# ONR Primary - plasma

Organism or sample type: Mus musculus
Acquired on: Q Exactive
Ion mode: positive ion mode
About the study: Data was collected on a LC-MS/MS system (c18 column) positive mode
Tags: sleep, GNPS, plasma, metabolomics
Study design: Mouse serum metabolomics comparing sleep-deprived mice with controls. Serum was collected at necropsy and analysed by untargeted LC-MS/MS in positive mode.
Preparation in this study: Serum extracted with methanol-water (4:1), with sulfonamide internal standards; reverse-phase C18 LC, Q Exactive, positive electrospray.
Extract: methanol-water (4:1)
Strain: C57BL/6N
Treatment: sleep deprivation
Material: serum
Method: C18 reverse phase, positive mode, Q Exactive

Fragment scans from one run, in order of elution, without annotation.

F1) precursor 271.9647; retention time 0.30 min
214.0063/999
80.9481/618
82.9451/167
96.9218/135
234.9817/113
271.9651/87
212.9999/69
135.0030/56
98.9189/55
212.9757/37
140.0683/37
62.9824/15
215.0093/15
235.9847/11

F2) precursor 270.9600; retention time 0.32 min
80.9481/999
234.9817/227
212.9994/139
243.0037/115
84.9598/68
261.0141/62
214.0059/60
85.0285/35
140.1436/33
180.9355/27
252.9570/27
97.0283/26
150.9249/26
186.9695/24
210.9455/24
212.9762/23
210.9893/22
58.0656/21
266.0207/20
135.0032/18
224.9935/18
127.0389/17
168.9354/17
82.9452/16
252.9887/16
87.9772/15
228.9346/15
186.9880/13

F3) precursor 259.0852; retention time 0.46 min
173.0122/999
191.0229/570
259.0841/427
155.0015/221
196.0278/217
172.9423/121
172.9531/115
56.9653/99
190.9539/93
154.9426/52
154.9317/51
179.0587/49
213.9701/46
129.0220/44
195.9699/41
187.0289/37
214.0381/35
195.9565/34
136.9316/33
136.9221/33
241.0922/30
184.9445/27
104.1073/25
84.0808/25
72.9369/24
199.0792/24
128.0705/24
98.0378/23

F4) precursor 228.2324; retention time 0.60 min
228.2325/999
171.0623/269
200.9178/127
84.9598/115
166.1229/95
113.9634/90
163.9404/81
56.9656/72
91.0334/64
53.9174/56
53.0812/52

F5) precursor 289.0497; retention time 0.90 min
261.0544/999
284.0700/318
279.0642/272
84.9598/213
248.9744/191
56.9654/149
266.9852/83
243.0445/80
192.0336/79
174.0229/70
215.0498/61
113.9638/57
148.9914/44
266.9106/43
178.0174/39
174.8996/34

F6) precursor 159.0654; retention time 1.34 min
113.9638/999
72.9375/780
90.9478/412
131.9744/291
55.9350/194
56.9428/177
128.9508/160
154.9904/135
117.9594/124
148.9772/120
141.9587/102
57.0340/101
130.9666/101
107.9505/85
135.9455/76
146.9616/73
88.9322/71
89.9399/70
125.9612/63
159.0656/51
106.9425/51
99.9481/51
108.9584/48
118.9428/43
76.9333/41
153.9560/39
127.9794/31
135.9702/30

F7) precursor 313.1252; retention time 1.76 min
313.1255/999
248.8996/220
84.9596/181
272.8674/114
290.8777/99
266.9101/62
272.2826/57
94.1150/55
264.8573/50
74.8810/49

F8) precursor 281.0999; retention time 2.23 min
281.0995/999
84.9599/259
239.9055/78
216.9146/75

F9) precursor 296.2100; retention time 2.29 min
232.9293/999
296.2061/406
250.9385/381
84.9602/268
255.9449/168
186.9221/150
158.9281/143
214.9182/131
89.0598/122
204.9338/108
181.9045/100
220.1744/89
159.9679/78
280.2651/77
52.9878/55

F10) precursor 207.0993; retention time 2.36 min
84.9599/999
125.9863/301
143.9969/279
102.9703/113
207.0994/86
167.0131/80
184.9698/33
162.0071/21
149.0599/13
120.9809/13
58.0657/12

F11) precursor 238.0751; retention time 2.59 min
215.0591/999
206.1175/296
59.0497/285
233.0697/235
238.0753/176
134.9039/137
197.0486/122
214.9151/104
84.9598/57
56.9653/49
172.9419/43
215.0793/38
173.0126/35
178.1226/35
215.0103/31
216.0638/31
103.0758/30
130.0013/28
89.1202/24
84.0941/23
51.9505/19

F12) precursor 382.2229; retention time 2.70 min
382.2230/999
218.1539/788
336.8961/92
258.8983/88
236.1635/67
152.1488/64
128.1027/64
166.1199/61
